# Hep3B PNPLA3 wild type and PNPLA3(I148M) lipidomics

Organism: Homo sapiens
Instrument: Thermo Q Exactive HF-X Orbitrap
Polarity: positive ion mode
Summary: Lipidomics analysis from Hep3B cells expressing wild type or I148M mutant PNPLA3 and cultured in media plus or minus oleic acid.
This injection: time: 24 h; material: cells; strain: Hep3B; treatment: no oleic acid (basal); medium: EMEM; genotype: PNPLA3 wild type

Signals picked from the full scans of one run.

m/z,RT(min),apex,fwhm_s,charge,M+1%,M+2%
261.131,0.87,5.2e6,9,1,11,-
258.110,0.87,3.1e6,7,1,13,3
226.951,0.87,2.9e6,5,-,-,-
305.157,0.87,1.0e6,9,1,15,-
280.092,0.87,9.7e5,4,-,-,-
414.336,0.89,2.4e6,7,1,32,-
239.149,0.89,1.7e6,14,1,11,-
231.120,0.89,1.1e6,7,1,10,-
256.175,0.89,9.8e5,14,-,-,-
212.149,0.89,6.6e5,14,-,-,-
213.110,0.90,2.2e6,7,1,8,-
201.110,0.90,1.2e6,7,-,-,-
245.136,0.90,9.3e5,7,-,-,-
275.146,0.90,6.0e5,7,-,-,-
271.151,0.93,1.8e6,7,1,14,-
401.326,0.93,1.3e6,9,2,59,-
243.120,0.93,1.0e6,7,-,-,-
259.151,0.93,1.0e6,7,1,11,-
409.324,0.93,6.9e5,7,2,38,-
257.136,0.95,6.0e6,6,1,13,2
331.209,0.95,4.0e6,6,1,12,-
209.201,0.95,2.2e6,7,1,18,-
233.078,0.95,1.9e6,6,1,11,-
400.319,0.95,1.1e6,8,2,43,-
284.118,0.95,8.6e5,8,1,18,-
431.094,0.95,7.4e5,7,-,-,-
301.162,0.95,7.2e5,6,-,-,-
285.131,0.95,6.8e5,7,-,-,-
431.206,0.95,5.4e5,9,1,27,-
229.141,0.97,5.0e6,7,1,10,-
315.178,0.97,2.8e6,7,1,14,12
254.136,0.97,1.3e6,6,-,-,-
309.227,0.97,1.2e6,9,-,-,-
267.157,0.97,1.2e6,7,1,13,-
269.136,0.97,9.6e5,6,-,-,-
315.084,0.97,9.0e5,7,-,-,-
448.233,0.97,7.2e5,10,1,22,-
252.180,0.97,7.1e5,8,-,-,-
265.141,0.97,5.8e5,6,-,-,-
703.539,0.97,5.5e5,39,1,24,-
251.185,0.98,4.4e6,9,1,13,-
207.159,0.98,2.1e6,8,1,11,16
277.128,0.98,2.0e6,8,1,14,-
439.353,0.98,1.7e6,7,1,29,-
294.154,0.98,1.3e6,8,-,-,-
225.139,0.98,1.1e6,9,1,18,-
310.222,0.98,8.8e5,8,-,-,-
293.196,0.98,7.8e5,8,1,14,16
235.154,0.98,7.7e5,8,-,-,-
326.253,0.98,7.2e5,8,-,-,-
244.191,0.98,5.9e5,9,-,-,-
247.154,0.98,5.6e5,8,-,-,-
268.212,0.98,5.5e5,8,-,-,-
261.110,1.00,6.2e6,8,1,14,-
224.185,1.00,1.5e6,8,1,9,33
429.191,1.00,9.9e5,8,1,21,-
228.138,1.00,7.0e5,8,-,-,-
252.217,1.00,6.4e5,8,-,-,-
264.180,1.00,5.5e5,8,-,-,-
250.178,1.01,7.1e5,9,-,-,-
447.201,1.01,5.8e5,9,1,27,-
322.186,1.03,2.2e6,8,1,12,-
273.091,1.03,8.0e5,8,1,22,-
259.123,1.03,8.0e5,8,1,22,-
228.196,1.05,1.9e6,9,1,18,-
239.128,1.05,6.5e5,8,-,-,-
232.191,1.05,6.1e5,8,-,-,-
359.954,1.06,6.3e5,7,-,-,-
297.133,1.06,5.7e5,14,-,-,-
317.136,1.08,7.8e5,10,1,21,-
340.211,1.08,6.1e5,9,1,18,-
318.191,1.09,1.5e6,9,1,21,-
357.956,1.09,1.5e6,8,-,-,-
488.300,1.11,2.5e6,9,1,32,7
338.253,1.11,2.3e6,9,1,16,-
514.316,1.11,1.7e6,10,1,44,-
474.285,1.13,4.3e6,9,1,28,5
281.138,1.13,3.7e6,10,1,18,-
446.253,1.13,1.9e6,9,1,27,-
365.316,1.13,1.3e6,10,1,30,-
343.209,1.13,9.0e5,10,1,24,-
277.201,1.13,5.9e5,7,-,-,-
299.183,1.14,2.2e6,8,1,15,-
544.363,1.14,1.4e6,9,1,34,-
321.227,1.14,8.9e5,8,-,-,-
294.227,1.16,1.4e6,9,1,15,-
229.674,1.16,1.2e6,183,-,-,-
322.258,1.16,8.7e5,8,-,-,-
473.264,1.16,7.9e5,10,1,30,-
488.264,1.17,5.6e6,9,1,31,-
225.196,1.17,3.6e6,8,1,17,-
454.170,1.17,2.9e6,9,-,-,-
434.244,1.17,1.8e6,10,-,-,-
249.206,1.17,7.6e5,6,-,-,-
455.165,1.17,6.3e5,10,1,30,-
846.441,1.17,5.8e5,9,1,54,-
504.276,1.17,5.4e5,11,-,-,-
360.180,1.19,2.3e6,9,1,25,-
353.078,1.19,9.2e5,9,1,20,-
274.274,1.20,3.9e6,291,-,-,-
332.149,1.20,2.7e6,8,1,19,-
315.122,1.20,1.1e6,9,1,21,-
331.249,1.20,1.1e6,9,1,18,-
343.295,1.23,2.1e6,8,1,20,-
230.190,1.23,1.1e6,5,1,16,-
240.232,1.23,8.3e5,9,1,18,-
288.289,1.25,2.7e6,10,1,19,-
313.321,1.29,4.8e6,10,1,22,2
467.384,1.29,6.3e5,13,-,-,-
272.258,1.30,8.2e5,10,1,17,-
367.238,1.30,6.2e5,5,1,34,-
306.264,1.39,4.4e6,7,1,15,-
289.237,1.39,6.4e5,7,1,16,-
257.099,1.39,5.7e5,8,1,18,-
250.159,1.41,2.8e6,6,1,22,-
230.248,1.41,1.5e6,7,1,15,-
785.651,1.41,1.1e6,5,1,51,13
387.191,1.44,1.0e6,10,1,23,-
343.154,1.46,2.7e6,10,1,24,3
388.212,1.47,5.5e6,10,1,25,4
360.180,1.47,4.0e6,11,1,25,4
381.110,1.47,1.4e6,10,1,22,6
288.253,1.49,2.3e6,11,1,18,-
430.348,1.52,6.5e5,13,2,61,-
312.230,1.54,1.1e6,9,1,18,-
232.112,1.54,7.8e5,7,1,23,-
542.324,1.54,7.5e5,8,1,25,-
354.300,1.54,5.7e5,12,1,21,-
264.175,1.55,4.7e6,7,1,22,2
298.274,1.55,7.4e5,10,1,18,-
280.263,1.55,6.7e5,7,1,22,-
311.209,1.55,5.7e5,9,1,16,-
267.172,1.57,5.9e6,10,1,14,1
291.232,1.57,1.1e6,12,-,-,-
258.222,1.57,6.2e5,7,1,20,-
316.321,1.60,6.5e5,12,-,-,-
324.217,1.62,2.9e6,11,1,21,-
342.167,1.63,1.3e6,10,-,-,-
371.326,1.63,7.0e5,9,1,21,-
579.293,1.65,9.3e5,10,1,37,10
378.321,1.66,6.2e5,10,1,22,-
301.141,1.68,5.5e6,10,1,18,2
317.115,1.68,1.4e6,10,1,19,-
468.308,1.74,4.9e6,9,1,26,5
568.340,1.77,1.3e6,10,1,34,8
393.329,1.77,6.9e5,11,-,-,-
468.389,1.80,9.2e5,50,1,27,-
512.416,1.82,1.3e6,48,1,30,7
526.293,1.82,1.2e6,7,1,26,5
494.324,1.88,5.8e6,13,1,27,5
544.340,1.88,2.5e6,11,1,30,5
425.214,1.90,1.4e6,13,1,22,-
448.290,1.90,9.3e5,12,1,24,-
403.232,1.90,9.0e5,14,1,24,-
732.547,1.90,7.8e5,50,-,-,-
332.331,1.91,2.0e6,12,1,25,3
502.293,1.91,1.8e6,6,1,31,5
520.340,1.91,1.4e6,18,1,30,6
282.279,2.03,6.4e6,8,1,19,2
300.289,2.03,6.2e6,7,1,19,2
482.324,2.09,2.4e6,9,1,26,5
316.284,2.10,9.5e5,12,1,24,-
326.378,2.13,2.0e6,13,1,22,3
790.588,2.13,5.9e5,67,1,52,12
330.336,2.18,7.2e5,11,1,24,-
746.562,2.21,9.4e5,63,-,-,-
339.289,2.21,7.9e5,8,1,21,-
302.305,2.26,1.1e6,13,1,21,-
508.340,2.26,1.0e6,11,1,27,5
402.358,2.43,1.4e6,6,1,26,-
530.348,2.45,1.0e6,9,1,32,-
688.520,2.46,1.2e6,16,1,36,12
644.494,2.49,1.8e6,15,1,34,-
400.342,2.51,4.9e6,7,1,26,3
482.405,2.51,1.8e6,61,1,31,-
350.326,2.51,1.0e6,23,-,-,-
600.468,2.52,2.6e6,11,1,30,7
438.379,2.54,1.2e6,35,1,27,-
394.352,2.54,7.2e5,28,-,-,-
311.255,2.54,6.9e5,22,-,-,-
275.277,2.54,6.1e5,290,-,-,-
496.373,2.55,1.2e6,9,-,-,-
478.329,2.55,6.2e5,10,1,37,-
556.441,2.57,2.9e6,13,1,31,8
610.371,2.57,7.8e5,8,1,35,-
499.587,2.57,6.2e5,9,-,-,-
493.123,2.58,6.5e5,9,-,-,-
512.415,2.60,3.4e6,15,1,30,7
534.295,2.60,8.2e5,8,1,37,-
468.389,2.63,3.5e6,14,1,26,-
628.499,2.63,1.3e6,85,1,37,-
672.525,2.63,1.1e6,68,-,-,-
476.274,2.63,1.0e6,6,1,23,-
313.273,2.63,9.2e5,6,1,21,-
540.447,2.64,1.5e6,87,-,-,-
496.420,2.64,1.4e6,62,1,32,-
246.243,2.66,5.5e5,492,-,-,-
424.363,2.67,2.3e6,13,1,26,30
452.394,2.67,8.3e5,60,-,-,-
425.266,2.67,6.5e5,9,1,27,-
407.336,2.67,5.9e5,12,1,18,-
716.551,2.69,7.7e5,57,-,-,-
401.266,2.71,6.3e5,14,1,29,-
550.375,2.71,5.8e5,8,-,-,-
567.355,2.71,5.6e5,10,1,40,-
469.313,2.72,2.4e6,11,1,24,4
544.337,2.72,1.9e6,11,1,34,-
380.337,2.72,1.9e6,13,1,24,-
492.389,2.72,1.6e6,11,1,35,-
681.342,2.72,8.6e5,21,-,-,-
408.368,2.72,6.8e5,16,1,26,-
760.578,2.72,6.6e5,53,-,-,-
595.379,2.72,5.5e5,23,-,-,-
363.310,2.73,1.2e6,13,1,19,-
525.859,2.75,6.5e5,7,-,-,-
532.977,2.75,5.9e5,7,-,-,-
594.376,2.76,1.6e6,24,-,-,-
336.310,2.76,6.6e5,13,1,30,-
486.346,2.78,9.5e5,6,-,-,-
509.334,2.78,7.3e5,6,1,25,-
360.362,2.81,1.2e6,14,1,29,-
297.240,2.81,5.4e5,14,-,-,-
420.332,2.89,9.2e5,16,1,23,-
682.365,2.91,1.1e6,21,1,41,-
650.439,2.91,1.0e6,9,1,38,9
654.332,2.92,1.8e6,10,1,36,8
637.305,2.94,1.6e6,9,1,37,-
376.263,2.99,1.6e6,12,1,40,5
480.345,3.05,1.7e6,12,1,28,-
603.497,3.13,6.3e5,18,2,92,-
482.361,3.15,1.8e6,12,1,29,6
622.408,3.15,9.5e5,24,1,37,9
510.355,3.20,6.6e6,12,1,27,5
344.316,3.20,5.6e5,9,1,20,-
470.215,3.23,7.0e5,10,1,31,47
408.293,3.24,3.6e6,10,1,28,4
468.308,3.26,6.5e5,7,1,26,-
358.368,3.30,6.9e5,11,1,28,-
508.376,3.30,5.6e5,12,1,30,-
666.434,3.32,9.3e5,8,1,33,9
536.371,3.32,9.3e5,12,1,32,7
554.176,3.47,1.1e6,8,1,51,33
371.101,3.47,6.8e5,8,1,30,17
430.389,3.69,8.0e5,7,1,20,-
716.551,3.71,9.2e5,56,1,44,12
672.525,3.75,1.7e6,22,1,37,8
628.499,3.80,2.2e6,20,1,36,9
650.439,3.83,5.9e6,26,1,37,9
428.373,3.83,1.1e6,9,1,29,-
353.266,3.83,7.3e5,5,1,16,-
374.363,3.85,5.8e5,10,1,23,-
584.473,3.86,2.9e6,18,1,34,7
540.447,3.94,3.8e6,17,1,31,7
677.458,3.94,6.0e5,22,1,28,-
352.245,3.94,6.0e5,22,1,24,-
676.454,3.98,1.5e6,22,-,-,-
562.326,3.98,9.5e5,10,1,31,-
527.898,3.98,7.0e5,13,-,-,-
496.420,4.00,3.5e6,16,1,33,-
520.879,4.00,6.7e5,13,-,-,-
674.439,4.03,6.5e5,11,1,39,-
379.281,4.06,2.7e6,7,1,21,-
504.306,4.06,1.6e6,7,1,30,6
743.560,4.06,7.8e5,6,1,50,-
452.394,4.07,2.4e6,15,1,28,-
341.305,4.07,1.1e6,9,1,20,-
550.386,4.09,5.3e6,12,1,36,7
408.368,4.13,1.8e6,14,1,25,-
391.341,4.15,8.7e5,13,1,20,-
508.340,4.16,9.0e5,9,1,34,-
364.342,4.23,6.7e5,14,1,20,-
430.364,4.53,5.1e6,14,1,28,4
431.384,4.53,5.0e6,14,1,25,4
228.196,4.53,3.3e6,13,1,14,-
408.308,4.53,2.6e6,13,1,25,3
226.180,4.53,2.6e6,13,1,13,-
209.154,4.53,1.2e6,13,1,12,-
538.387,4.53,1.1e6,15,1,32,6
424.282,4.53,9.9e5,13,1,31,7
244.191,4.53,7.7e5,14,1,15,-
250.178,4.53,6.4e5,14,-,-,-
508.376,4.69,1.0e6,16,1,28,-
226.012,4.72,5.8e5,4,-,-,-
466.329,4.80,6.5e5,8,1,22,-
678.470,4.83,7.4e5,28,-,-,-
538.387,4.93,2.4e6,14,1,33,6
628.194,4.93,1.5e6,8,1,54,42
510.392,4.93,1.3e6,17,1,30,-
228.196,5.00,3.0e6,13,1,14,-
431.384,5.00,2.9e6,13,1,27,4
430.364,5.00,2.8e6,13,1,27,4
244.191,5.00,1.7e6,13,1,15,-
408.308,5.00,1.3e6,8,1,23,4
226.180,5.00,1.0e6,14,1,15,-
424.282,5.02,5.5e5,13,-,-,-
746.678,5.20,3.7e6,31,-,-,-
284.295,5.33,3.2e6,11,1,19,-
429.210,5.39,1.5e6,7,1,22,9
424.255,5.39,6.2e5,11,1,24,-
747.682,5.54,2.1e6,32,1,26,5
745.656,5.56,4.7e6,6,-,-,-
725.687,5.56,8.1e5,7,1,34,-
438.348,5.65,6.1e5,16,-,-,-
209.081,5.78,2.0e6,12,1,14,-
520.436,5.78,1.2e6,14,1,36,-
464.373,5.78,1.1e6,15,-,-,-
422.326,5.78,5.4e5,14,-,-,-
798.587,5.79,5.2e6,11,1,51,14
819.516,5.79,3.5e6,12,1,57,19
464.337,5.79,2.1e6,15,1,28,-
279.159,5.79,1.9e6,12,1,19,-
568.478,5.79,5.6e5,6,1,34,-
450.357,5.81,1.5e6,15,1,33,-
435.321,5.82,5.1e6,17,1,28,-
783.574,5.84,1.1e6,6,1,48,15
393.297,5.93,4.7e6,10,1,24,4
371.315,5.93,1.5e6,12,1,21,-
416.373,5.93,1.2e6,10,1,26,-
388.342,5.95,7.6e5,11,1,22,-
578.418,6.00,8.1e5,20,1,33,8
552.402,6.07,2.7e6,16,1,34,-
510.355,6.11,6.6e5,7,1,28,-
745.656,6.20,7.2e6,20,-,-,-
746.673,6.20,3.5e6,28,1,57,18
665.597,6.20,2.2e6,20,1,44,12
683.608,6.20,2.0e6,20,1,44,16
699.603,6.20,1.6e6,20,1,43,-
718.646,6.20,1.3e6,31,1,47,14
739.574,6.20,1.2e6,17,1,46,16
605.409,6.20,9.1e5,7,1,36,-
759.672,6.20,5.8e5,16,1,39,-
683.657,6.21,1.2e6,21,-,-,-
438.379,6.24,8.4e5,369,-,-,-
926.688,6.24,7.4e5,7,2,103,-
614.483,6.27,2.3e6,440,-,-,-
658.510,6.27,1.9e6,285,-,-,-
725.687,6.27,1.8e6,18,1,43,10
704.634,6.27,1.5e6,19,1,23,-
527.435,6.27,8.0e5,247,-,-,-
570.457,6.29,2.4e6,427,-,-,-
702.536,6.29,1.4e6,267,-,-,-
367.336,6.29,1.4e6,8,1,26,-
790.589,6.29,7.3e5,85,-,-,-
526.431,6.35,2.3e6,375,-,-,-
401.341,6.36,1.2e6,7,1,24,-
702.214,6.41,2.2e6,6,1,66,51
729.224,6.41,6.2e5,6,1,67,49
703.539,6.49,5.8e5,272,-,-,-
745.656,6.50,7.0e6,52,-,-,-
724.604,6.50,3.7e6,79,-,-,-
666.601,6.50,1.1e6,74,-,-,-
759.672,6.50,6.0e5,53,-,-,-
662.497,6.54,6.4e5,8,3,113,-
984.730,6.55,5.4e5,8,2,130,-
746.671,6.57,3.1e6,13,1,57,-
482.405,6.58,1.7e6,371,-,-,-
725.687,6.58,1.7e6,37,1,42,9
699.603,6.58,1.6e6,78,-,-,-
739.573,6.58,1.2e6,49,1,52,19
725.607,6.58,9.5e5,54,-,-,-
615.487,6.58,8.5e5,159,-,-,-
703.628,6.62,4.9e6,78,1,32,-
682.653,6.63,4.8e6,75,-,-,-
312.326,6.63,2.4e6,8,1,20,-
571.461,6.63,8.5e5,258,-,-,-
681.845,6.69,5.8e5,7,3,100,-
494.360,6.77,1.7e6,7,1,30,-
701.192,6.84,5.6e5,6,3,107,-
538.423,6.92,1.3e6,14,1,33,-
859.605,6.92,1.2e6,20,-,-,-
463.353,6.94,1.4e6,27,1,31,6
441.297,7.09,5.5e6,35,1,30,5
746.672,7.09,3.0e6,20,-,-,-
464.373,7.09,1.9e6,35,1,36,-
457.271,7.09,1.7e6,31,1,31,-
482.324,7.09,1.1e6,37,-,-,-
700.607,7.09,8.3e5,75,-,-,-
860.609,7.09,7.1e5,21,-,-,-
419.315,7.10,5.2e6,32,1,29,4
729.650,7.10,1.2e6,33,1,53,18
683.657,7.10,1.1e6,75,-,-,-
760.694,7.10,8.0e5,13,1,49,14
718.646,7.13,1.6e6,74,1,46,15
665.597,7.15,2.5e6,74,-,-,-
683.608,7.15,2.1e6,74,1,54,-
312.326,7.15,9.1e5,8,1,16,-
352.245,7.15,5.8e5,9,1,22,-
338.341,7.29,3.9e6,9,1,26,3
360.323,7.29,1.6e6,9,1,24,-
470.420,7.29,1.1e6,10,1,28,-
492.402,7.29,1.0e6,11,1,31,-
675.676,7.29,6.5e5,5,1,42,13
647.512,7.38,6.9e5,14,1,40,-
297.279,7.41,6.8e5,8,1,20,-
729.650,7.44,1.0e6,28,-,-,-
217.105,7.44,6.5e5,196,-,-,-
776.232,7.45,1.6e6,5,1,70,57
803.243,7.45,6.9e5,5,1,61,60
385.273,7.51,6.4e6,6,1,27,4
867.517,7.51,2.0e6,6,1,56,17
